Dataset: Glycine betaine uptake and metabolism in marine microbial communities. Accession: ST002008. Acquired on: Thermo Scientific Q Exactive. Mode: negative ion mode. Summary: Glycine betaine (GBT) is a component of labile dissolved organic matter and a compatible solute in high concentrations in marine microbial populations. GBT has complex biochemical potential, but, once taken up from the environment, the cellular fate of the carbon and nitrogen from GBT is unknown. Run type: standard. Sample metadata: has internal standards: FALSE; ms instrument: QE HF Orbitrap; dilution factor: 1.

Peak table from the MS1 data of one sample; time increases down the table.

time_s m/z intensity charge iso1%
4 103.9191 1.5e5 - -
5 96.0080 6.5e5 - -
5 157.0510 5.7e5 - -
5 69.0082 5.5e5 - -
5 159.0668 5.3e5 - -
5 100.0392 5.2e5 - -
5 331.0000 4.7e5 - -
5 71.0126 4.2e5 - -
5 129.0183 2.9e5 - -
5 92.9946 2.8e5 - -
5 231.0059 2.2e5 - -
5 219.9835 2.2e5 - -
5 112.0393 2.0e5 - -
5 112.0030 1.9e5 - -
5 103.0389 1.8e5 - -
5 169.9864 1.8e5 - -
5 185.0823 1.7e5 - -
5 143.0345 1.5e5 - -
5 294.9825 1.3e5 - -
5 141.0547 1.1e5 - -
5 111.0440 8.7e4 - -
5 139.0027 8.5e4 - -
5 169.0501 7.4e4 - -
7 109.9409 5.1e5 - -
7 139.9371 4.9e5 - -
7 114.0185 4.6e5 - -
7 115.0390 4.1e5 - -
7 101.0233 4.0e5 - -
7 144.9909 3.8e5 - -
7 115.9196 3.7e5 - -
7 68.9945 3.5e5 - -
7 100.0029 3.5e5 - -
7 316.7794 3.0e5 - -
7 89.0232 2.5e5 - -
7 99.0076 2.4e5 - -
7 194.9881 2.4e5 - -
7 238.9784 1.5e5 - -
7 127.0391 1.0e5 - -
8 121.0285 6.8e5 - -
8 60.0161 6.8e5 - -
8 180.9887 6.2e5 - -
8 88.0028 5.0e5 - -
8 184.0068 3.8e5 - -
8 244.9855 3.7e5 - -
8 214.0805 2.1e5 - -
8 171.1020 1.1e5 - -
9 112.9982 6.7e5 - -
9 344.9792 5.0e5 - -
9 280.9834 4.6e5 - -
9 343.9953 4.0e5 - -
9 115.0753 3.7e5 - -
9 226.0541 3.4e5 - -
9 228.2044 2.2e5 - -
9 162.9816 1.6e5 - -
9 201.9057 1.3e5 - -
9 110.0713 1.0e5 - -
10 60.9783 2.1e5 - -
10 143.0705 1.1e5 - -
11 60.8695 6.1e5 - -
11 159.0667 3.9e5 - -
11 131.0351 3.4e5 - -
11 173.0826 2.9e5 - -
11 96.0556 2.2e5 - -
11 257.8466 1.6e5 - -
11 100.9248 1.4e5 - -
11 99.0552 1.0e5 - -
12 256.2365 4.2e5 - -
12 118.9317 3.1e5 - -
12 178.8435 2.0e5 - -
12 156.9203 1.9e5 - -
12 118.9172 1.6e5 - -
13 186.0779 4.0e5 - -
13 157.0150 3.9e5 - -
13 147.0667 3.3e5 - -
13 244.8748 2.5e5 - -
14 138.9095 5.2e5 - -
14 85.0283 3.8e5 - -
14 178.9023 3.3e5 - -
14 144.0558 2.0e5 - -
15 87.0440 3.8e5 - -
15 61.0270 3.3e5 - -
15 228.1969 2.4e5 - -
16 278.8284 1.9e5 - -
17 256.8464 6.3e5 - -
17 158.0074 2.6e5 - -
19 180.8415 1.8e5 - -
20 122.9665 1.2e5 - -
21 213.0734 1.8e5 - -
22 138.0188 1.3e5 - -
23 61.0051 3.6e5 - -
23 60.9792 3.3e5 - -
23 164.0345 1.6e5 - -
23 338.7612 1.6e5 - -
23 336.3279 1.5e5 - -
23 294.8313 3.2e5 - -
23 299.7767 9.3e4 - -
25 63.9995 1.6e5 - -
25 317.7797 1.3e5 - -
26 228.0699 9.2e4 - -
27 228.1787 2.0e5 - -
28 60.9474 1.8e5 - -
30 89.0232 1.4e5 - -
30 128.0343 1.3e5 - -
31 60.9798 2.0e5 - -
32 187.0971 1.7e5 - -
33 228.1711 2.0e5 - -
33 214.0813 1.1e5 - -
33 122.9665 1.0e5 - -
34 105.0447 6.3e5 - -
34 121.0509 5.3e5 - -
34 118.0400 5.0e5 - -
34 134.0350 3.6e5 - -
34 133.0511 2.9e5 - -
34 148.0507 2.8e5 - -
34 159.0668 2.7e5 - -
34 175.0619 2.6e5 - -
34 60.9736 2.0e5 - -
34 90.9702 1.5e5 - -
34 96.0556 1.3e5 - -
34 95.0239 1.2e5 - -
35 249.9704 2.2e5 - -
35 228.1670 1.9e5 - -
35 135.8939 1.1e5 - -
36 60.9566 3.4e5 - -
38 63.9995 2.1e5 - -
38 92.0494 1.1e5 - -
39 228.1609 1.9e5 - -
39 143.0704 1.1e5 - -
39 100.0028 8.7e4 - -
40 65.0133 4.5e5 - -
40 171.1020 1.2e5 - -
40 157.0862 1.2e5 - -
40 165.0186 8.3e4 - -
41 210.0591 1.2e5 - -
42 129.0547 1.9e5 - -
43 228.1563 1.9e5 - -
43 144.9909 1.4e5 - -
45 154.0865 1.5e5 - -
46 115.9197 9.3e4 - -
47 134.0350 2.6e5 - -
47 157.0511 1.5e5 - -
51 228.1496 1.5e5 - -
51 210.0590 1.5e5 - -
51 257.8465 1.3e5 - -
52 60.9668 5.9e5 - -
52 281.2491 1.4e5 - -
52 128.0343 1.2e5 - -
52 171.1020 1.1e5 - -
54 88.9869 8.4e4 - -
55 331.0001 1.2e5 - -
56 228.1444 2.0e5 - -
56 162.9593 1.3e5 - -
56 110.0349 1.0e5 - -
56 165.0187 9.7e4 - -
57 60.7634 1.5e5 - -
57 111.9364 9.2e4 - -
59 61.0170 5.8e5 - -
59 244.9856 1.6e5 - -
59 118.0400 1.2e5 - -
59 99.0440 9.5e4 - -
60 61.0046 3.0e5 - -
60 213.0731 1.5e5 - -
60 239.1402 9.3e4 - -
61 178.8434 1.7e5 - -
61 228.1394 1.6e5 - -
62 184.9374 1.1e5 - -
62 61.0270 3.7e5 - -
63 60.9474 2.4e5 - -
64 157.0863 1.2e5 - -
65 111.0553 2.0e5 - -
65 65.9972 1.6e5 - -
65 107.0241 9.3e4 - -
67 61.9981 2.1e5 - -
67 228.1344 1.8e5 - -
67 214.8591 1.4e5 - -
68 95.0240 1.9e5 - -
68 61.0072 1.5e5 - -
68 294.8314 1.4e5 - -
69 61.0046 3.6e5 - -
69 60.9783 2.8e5 - -
69 210.0591 2.1e5 - -
69 90.9702 1.8e5 - -
70 99.0188 3.2e5 - -
70 165.0187 1.7e5 - -
70 114.0186 1.6e5 - -
71 60.9738 2.1e5 - -
71 184.0068 1.9e5 - -
71 143.0704 1.4e5 - -
71 281.2489 1.4e5 - -
74 60.8695 6.6e5 - -
74 164.0345 1.3e5 - -
75 129.0547 1.6e5 - -
75 184.9373 1.5e5 - -
75 141.0005 1.3e5 - -
76 228.1285 2.0e5 - -
76 63.9995 1.5e5 - -
77 136.8907 2.4e5 - -
77 161.9128 1.9e5 - -
77 186.0779 1.8e5 - -
78 82.0286 3.6e5 - -
78 114.0186 1.7e5 - -
79 82.0399 4.6e5 - -
79 228.1229 2.2e5 - -
79 115.0026 1.6e5 - -
80 60.9665 4.2e5 - -
80 214.0807 1.9e5 - -
80 95.0240 1.6e5 - -
80 228.9318 1.5e5 - -
82 61.0098 1.9e5 - -
83 194.9054 6.0e5 - -
83 129.0911 1.8e5 - -
84 171.0668 6.7e5 - -
84 131.0353 6.6e5 - -
84 133.0509 6.0e5 - -
84 159.0668 5.7e5 - -
84 123.0554 5.3e5 - -
84 92.0242 5.3e5 - -
84 136.0505 5.0e5 - -
84 157.0511 5.0e5 - -
84 163.0616 4.6e5 - -
84 134.0350 4.4e5 - -
84 147.0667 4.3e5 - -
84 148.0508 4.3e5 - -
84 150.0664 3.1e5 - -
84 68.0130 2.8e5 - -
84 60.9474 2.5e5 - -
84 89.0232 1.2e5 - -
85 165.0184 1.1e5 - -
85 180.9575 1.0e5 - -
86 281.2490 1.5e5 - -
87 60.9671 6.7e5 - -
88 171.1021 1.3e5 - -
89 228.1183 2.3e5 - -
89 239.1401 1.1e5 - -
90 228.1150 1.8e5 - -
91 96.9590 9.0e4 - -
92 187.0971 1.6e5 - -
93 99.0189 1.2e5 - -
94 61.0359 2.5e5 - -
95 125.9278 1.1e5 - -
95 61.0270 3.9e5 - -
96 60.9734 1.4e5 - -
96 336.3276 1.3e5 - -
98 145.0510 6.6e5 - -
98 65.0133 6.1e5 - -
98 91.0290 6.0e5 - -
98 82.0399 5.0e5 - -
98 92.0243 4.4e5 - -
98 68.0130 3.2e5 - -
98 110.0348 2.6e5 - -
98 120.0557 2.4e5 - -
98 96.0556 2.0e5 - -
98 124.0506 2.0e5 - -
98 228.1119 1.9e5 - -
98 280.9834 1.9e5 - -
98 95.0239 1.6e5 - -
98 63.9995 1.4e5 - -
98 156.9202 1.1e5 - -
99 100.9845 3.4e5 - -
101 72.9919 1.5e5 - -
101 157.0862 1.3e5 - -
102 130.0401 2.3e5 - -
102 186.0780 1.8e5 - -
103 244.9856 1.1e5 - -
104 99.9247 4.8e5 - -
104 163.0616 2.2e5 - -
105 61.0051 2.8e5 - -
105 317.1396 2.7e5 - -
105 228.1068 2.5e5 - -
107 60.9670 6.2e5 - -
108 134.0351 1.9e5 - -
108 136.9475 1.7e5 - -
108 239.1402 1.4e5 - -
108 144.9639 1.3e5 - -
108 140.9647 1.1e5 - -
108 111.9365 9.7e4 - -
109 60.9789 2.3e5 - -
109 103.9979 1.9e5 - -
109 102.0550 1.3e5 - -
110 184.0068 1.7e5 - -
110 138.0188 1.6e5 - -
110 101.0233 1.4e5 - -
110 195.9054 1.0e5 - -
111 76.9688 9.6e4 - -
112 244.9855 1.1e5 - -
113 284.2680 3.3e5 - -
113 61.0359 2.8e5 - -
114 60.9570 2.3e5 - -
115 180.9888 1.8e5 - -
115 228.9318 1.5e5 - -
116 118.9915 3.8e5 - -
116 118.9317 1.0e5 - -
117 91.0290 6.3e5 - -
117 65.0133 6.1e5 - -
117 82.0287 4.7e5 - -
117 92.0242 4.4e5 - -
117 145.0510 4.0e5 - -
117 120.0556 3.6e5 - -
117 148.0508 3.5e5 - -
117 111.0553 2.9e5 - -
117 247.1705 2.8e5 - -
117 227.2015 2.0e5 - -
117 157.0510 1.9e5 - -
117 114.0186 1.6e5 - -
118 245.9361 5.7e5 - -
118 165.9783 2.9e5 - -
118 228.1025 2.0e5 - -
118 136.9476 1.5e5 - -
118 143.0704 1.1e5 - -
119 130.0401 3.0e5 - -
119 159.0668 2.5e5 - -
119 133.0510 2.2e5 - -
120 210.0592 2.8e5 - -
121 61.0015 5.4e5 - -
121 283.6373 1.1e5 - -
121 215.1649 9.7e4 - -
122 228.0992 2.2e5 - -
122 224.9302 1.3e5 - -
123 115.0026 1.8e5 - -
123 280.2649 1.1e5 - -
123 305.1758 1.0e5 - -
124 187.1335 2.9e5 - -
124 184.9373 1.6e5 - -
124 101.0233 1.3e5 - -
125 185.1541 3.3e5 - -
125 214.0807 2.1e5 - -
125 61.9983 2.1e5 - -
125 60.9735 2.0e5 - -
126 118.0400 2.7e5 - -
126 333.2077 1.4e5 - -
127 253.1448 1.7e5 - -
127 123.9011 9.6e4 - -
128 72.9920 2.0e5 - -
128 165.0402 2.2e5 - -
128 336.3276 1.4e5 - -
129 60.9566 3.8e5 - -
130 281.2489 1.5e5 - -
130 118.9318 1.2e5 - -
131 231.9744 2.6e5 - -
132 134.0351 3.3e5 - -
132 228.0945 2.4e5 - -
132 165.0186 2.2e5 - -
132 228.9317 1.5e5 - -
133 148.0508 5.4e5 - -
133 123.0554 5.3e5 - -
133 82.0287 5.2e5 - -
133 130.0401 5.2e5 - -
133 81.0446 4.6e5 - -
133 171.0669 4.5e5 - -
133 105.0447 4.5e5 - -
133 131.0354 4.3e5 - -
133 163.0617 4.2e5 - -
133 150.0665 4.0e5 - -
133 147.0668 3.8e5 - -
133 159.0668 3.7e5 - -
133 99.0188 3.6e5 - -
133 95.0240 2.5e5 - -
133 177.0775 1.7e5 - -
133 63.9995 1.6e5 - -
133 160.9106 1.1e5 - -
134 138.9393 9.8e4 - -
136 170.0274 5.8e5 - -
136 143.0704 1.2e5 - -
136 244.9856 1.1e5 - -
136 144.9908 9.4e4 - -
137 112.9845 3.6e5 - -
137 159.1019 3.4e5 - -
137 162.9593 1.7e5 - -
137 136.8908 1.5e5 - -
138 138.0188 1.4e5 - -
138 154.0866 1.1e5 - -
139 213.9635 3.6e5 - -
139 107.0240 1.7e5 - -
139 118.9318 1.2e5 - -
140 178.9024 2.5e5 - -
140 185.0272 1.7e5 - -
140 344.9795 1.4e5 - -
141 68.0130 2.8e5 - -
141 111.0553 1.9e5 - -
142 331.0007 1.2e5 - -
142 249.9768 6.3e5 - -
142 209.0076 1.2e5 - -
143 228.0888 2.5e5 - -
143 93.0082 9.2e4 - -
144 61.0269 3.6e5 - -
144 101.0233 1.5e5 - -
144 228.9317 1.3e5 - -
145 165.9632 5.8e5 - -
145 199.0067 2.0e5 - -
145 164.0346 1.7e5 - -
145 185.1178 1.3e5 - -
145 215.1652 1.3e5 - -
146 60.9671 6.2e5 - -
146 100.0393 1.9e5 - -
146 213.0729 1.7e5 - -
147 325.1866 1.4e5 - -
147 103.9978 1.3e5 - -
147 196.0975 1.1e5 - -
147 239.1402 1.0e5 - -
148 145.0511 4.5e5 - -
